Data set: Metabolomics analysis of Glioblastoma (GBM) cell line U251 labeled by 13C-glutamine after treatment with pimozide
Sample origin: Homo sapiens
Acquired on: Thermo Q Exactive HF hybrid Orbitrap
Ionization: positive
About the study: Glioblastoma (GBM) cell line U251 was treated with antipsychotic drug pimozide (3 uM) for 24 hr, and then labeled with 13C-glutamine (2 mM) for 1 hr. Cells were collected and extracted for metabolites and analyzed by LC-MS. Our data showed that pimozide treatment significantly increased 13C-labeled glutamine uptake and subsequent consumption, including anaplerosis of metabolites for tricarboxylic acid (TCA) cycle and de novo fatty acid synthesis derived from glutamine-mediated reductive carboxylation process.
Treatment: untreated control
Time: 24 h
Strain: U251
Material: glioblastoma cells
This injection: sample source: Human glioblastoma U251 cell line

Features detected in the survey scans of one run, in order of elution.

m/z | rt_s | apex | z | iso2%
302.195 | 319 | 1.5e5 | - | -
526.315 | 320 | 2.1e5 | 1 | -
159.062 | 321 | 2.2e5 | - | -
137.081 | 321 | 1.8e5 | - | -
524.299 | 321 | 2.8e5 | 1 | -
208.154 | 321 | 2.3e5 | - | -
297.181 | 322 | 1.5e5 | - | -
189.073 | 322 | 4.6e5 | - | -
168.065 | 323 | 1.7e5 | - | -
186.076 | 324 | 2.8e5 | - | -
263.096 | 324 | 9.1e5 | - | -
206.084 | 325 | 8.6e5 | 1 | -
124.087 | 325 | 7.8e5 | - | -
146.117 | 326 | 2.0e5 | - | -
298.114 | 326 | 5.6e5 | 1 | -
267.107 | 326 | 2.2e5 | - | -
199.180 | 326 | 1.9e5 | - | -
320.096 | 326 | 1.5e5 | - | -
262.164 | 326 | 4.5e5 | - | -
166.072 | 327 | 9.0e5 | - | -
152.093 | 327 | 1.7e5 | - | -
272.198 | 328 | 2.6e5 | - | -
220.081 | 328 | 1.7e5 | - | -
267.145 | 328 | 8.6e5 | 1 | -
312.264 | 330 | 4.0e5 | 1 | -
88.112 | 330 | 6.3e5 | - | -
247.166 | 331 | 2.4e5 | - | -
160.133 | 332 | 4.8e5 | - | -
137.059 | 333 | 5.0e5 | - | -
273.206 | 333 | 5.7e5 | 2 | -
665.117 | 333 | 1.8e5 | - | -
664.114 | 334 | 6.9e5 | - | -
131.016 | 334 | 1.9e5 | - | -
301.104 | 334 | 1.6e5 | - | -
100.112 | 335 | 4.3e5 | - | -
246.123 | 335 | 2.4e5 | - | -
332.561 | 336 | 7.3e5 | 2 | -
144.080 | 337 | 8.5e5 | 1 | -
161.107 | 337 | 2.6e5 | - | -
133.076 | 338 | 7.0e5 | 1 | -
144.982 | 338 | 5.6e5 | - | -
191.084 | 340 | 4.3e5 | - | -
313.162 | 341 | 1.8e5 | - | -
255.120 | 341 | 2.7e5 | - | -
357.151 | 341 | 2.4e5 | - | -
316.113 | 341 | 7.8e5 | 1 | -
271.115 | 341 | 6.9e5 | - | -
285.130 | 341 | 4.0e5 | - | -
269.135 | 341 | 2.9e5 | - | -
385.183 | 341 | 2.7e5 | - | -
359.167 | 341 | 2.5e5 | - | -
210.110 | 341 | 1.7e5 | - | -
369.187 | 341 | 1.6e5 | - | -
211.094 | 341 | 1.6e5 | - | -
253.104 | 341 | 1.5e5 | - | -
311.146 | 341 | 2.4e5 | - | -
197.053 | 342 | 1.8e5 | - | -
197.078 | 342 | 1.7e5 | - | -
259.190 | 342 | 1.7e5 | - | -
274.201 | 342 | 8.1e5 | 1 | -
345.129 | 342 | 2.2e5 | - | -
60.056 | 342 | 1.9e5 | - | -
459.222 | 342 | 1.6e5 | - | -
291.069 | 343 | 1.1e6 | 1 | -
307.043 | 343 | 7.6e5 | 1 | 7
269.088 | 343 | 5.5e5 | 1 | -
148.060 | 343 | 3.7e5 | - | -
267.120 | 343 | 2.2e5 | - | -
327.140 | 343 | 2.1e5 | - | -
415.193 | 343 | 1.5e5 | - | -
329.156 | 343 | 5.6e5 | - | -
345.151 | 343 | 5.0e5 | - | -
299.089 | 343 | 2.1e5 | - | -
343.172 | 343 | 1.9e5 | - | -
120.102 | 343 | 1.9e5 | - | -
199.180 | 344 | 8.2e5 | - | -
172.060 | 344 | 1.7e5 | - | -
139.050 | 344 | 2.1e5 | - | -
171.149 | 344 | 1.1e6 | - | -
248.149 | 344 | 4.4e5 | - | -
298.115 | 344 | 1.8e5 | - | -
130.050 | 344 | 6.8e5 | 1 | -
228.026 | 344 | 3.2e5 | - | -
172.144 | 344 | 2.9e5 | - | -
190.071 | 344 | 9.3e5 | 1 | -
283.115 | 345 | 3.1e5 | - | -
341.156 | 345 | 2.6e5 | - | -
419.192 | 345 | 1.6e5 | - | -
297.130 | 345 | 1.6e5 | - | -
158.117 | 345 | 8.9e5 | - | -
211.068 | 345 | 1.0e6 | - | -
361.125 | 345 | 2.7e5 | - | -
287.089 | 346 | 3.6e5 | - | -
146.980 | 346 | 2.6e5 | - | -
159.157 | 346 | 1.8e5 | - | -
159.112 | 346 | 9.1e5 | - | -
373.124 | 346 | 1.7e5 | - | -
227.042 | 347 | 2.3e5 | - | -
160.108 | 347 | 5.4e5 | - | -
486.267 | 347 | 1.8e5 | - | -
546.289 | 348 | 3.6e5 | 1 | -
306.059 | 348 | 3.3e5 | - | -
354.164 | 348 | 2.2e5 | - | -
496.253 | 348 | 1.6e5 | - | -
122.087 | 348 | 3.3e5 | - | -
93.070 | 348 | 2.8e5 | - | -
102.046 | 348 | 1.8e5 | - | -
189.086 | 348 | 5.7e5 | - | -
152.057 | 348 | 5.5e5 | - | -
74.096 | 348 | 5.3e5 | - | -
118.065 | 348 | 4.8e5 | - | -
268.104 | 348 | 2.8e5 | - | -
271.201 | 348 | 2.4e5 | - | -
489.252 | 348 | 1.8e5 | - | -
77.039 | 348 | 1.7e5 | - | -
210.050 | 348 | 7.4e5 | - | -
91.054 | 348 | 6.3e5 | - | -
290.085 | 348 | 2.6e5 | - | -
107.049 | 348 | 1.2e6 | 1 | -
400.171 | 348 | 4.2e5 | - | -
257.073 | 348 | 3.6e5 | - | -
121.078 | 348 | 3.2e5 | - | -
149.059 | 348 | 1.1e6 | - | -
273.048 | 348 | 6.8e5 | - | -
440.225 | 348 | 2.8e5 | - | -
428.224 | 348 | 2.6e5 | - | -
397.109 | 348 | 1.9e5 | - | -
280.026 | 348 | 1.9e5 | - | -
482.236 | 348 | 1.7e5 | - | -
105.070 | 348 | 1.6e5 | - | -
331.164 | 348 | 3.7e5 | 1 | -
602.316 | 348 | 1.9e5 | - | -
204.042 | 349 | 7.8e5 | - | -
500.246 | 349 | 5.2e5 | 1 | -
528.279 | 349 | 2.4e5 | - | -
410.214 | 349 | 2.2e5 | - | -
574.284 | 349 | 2.1e5 | - | -
414.209 | 349 | 5.3e5 | - | -
562.282 | 349 | 3.3e5 | - | -
576.299 | 349 | 2.2e5 | - | -
174.077 | 349 | 3.5e5 | - | -
229.154 | 349 | 1.8e5 | - | -
454.241 | 349 | 1.6e5 | - | -
232.023 | 349 | 1.6e5 | - | -
556.273 | 349 | 1.5e5 | - | -
484.251 | 349 | 3.8e5 | - | -
558.288 | 349 | 2.5e5 | - | -
544.274 | 349 | 2.0e5 | - | -
61.048 | 349 | 1.7e5 | - | -
488.247 | 350 | 7.7e5 | 1 | -
472.252 | 350 | 5.9e5 | 1 | -
147.120 | 350 | 5.3e5 | - | -
426.209 | 350 | 5.1e5 | - | -
502.262 | 350 | 3.1e5 | - | -
514.263 | 350 | 2.0e5 | - | -
203.222 | 350 | 1.7e5 | - | -
353.204 | 350 | 1.5e5 | - | -
470.236 | 350 | 2.1e5 | - | -
438.210 | 350 | 2.0e5 | - | -
69.045 | 350 | 3.8e5 | - | -
130.159 | 350 | 5.5e5 | - | -
237.086 | 350 | 4.0e5 | 1 | -
222.112 | 350 | 3.7e5 | - | -
181.108 | 350 | 2.3e5 | - | -
209.092 | 351 | 1.1e6 | 1 | -
354.211 | 351 | 2.5e5 | - | -
162.058 | 351 | 2.1e5 | - | -
86.096 | 351 | 2.0e5 | - | -
366.211 | 351 | 1.9e5 | - | -
349.116 | 351 | 1.9e5 | - | -
338.216 | 351 | 1.6e5 | - | -
403.193 | 351 | 1.7e5 | - | -
287.088 | 352 | 2.4e5 | - | -
304.174 | 352 | 1.7e5 | - | -
255.120 | 352 | 1.5e5 | - | -
61.040 | 352 | 1.7e5 | - | -
271.115 | 352 | 3.5e5 | - | -
329.156 | 352 | 3.4e5 | 1 | -
345.151 | 352 | 3.0e5 | 1 | -
361.125 | 352 | 2.4e5 | - | -
285.130 | 352 | 2.2e5 | - | -
139.050 | 352 | 2.2e5 | - | -
233.095 | 352 | 1.9e5 | - | -
280.175 | 352 | 1.8e5 | - | -
299.088 | 352 | 1.6e5 | - | -
345.129 | 352 | 1.5e5 | - | -
292.175 | 352 | 2.3e5 | - | -
269.136 | 352 | 2.0e5 | - | -
219.079 | 353 | 2.0e5 | 1 | -
351.184 | 353 | 4.8e5 | - | -
221.092 | 354 | 3.9e5 | - | -
130.065 | 355 | 4.8e5 | - | -
408.221 | 355 | 1.8e5 | - | -
614.333 | 355 | 1.6e5 | - | -
467.266 | 355 | 2.1e5 | - | -
478.263 | 355 | 2.1e5 | - | -
506.294 | 355 | 1.9e5 | - | -
522.289 | 355 | 1.8e5 | - | -
144.102 | 355 | 4.4e5 | - | -
178.086 | 355 | 3.6e5 | - | -
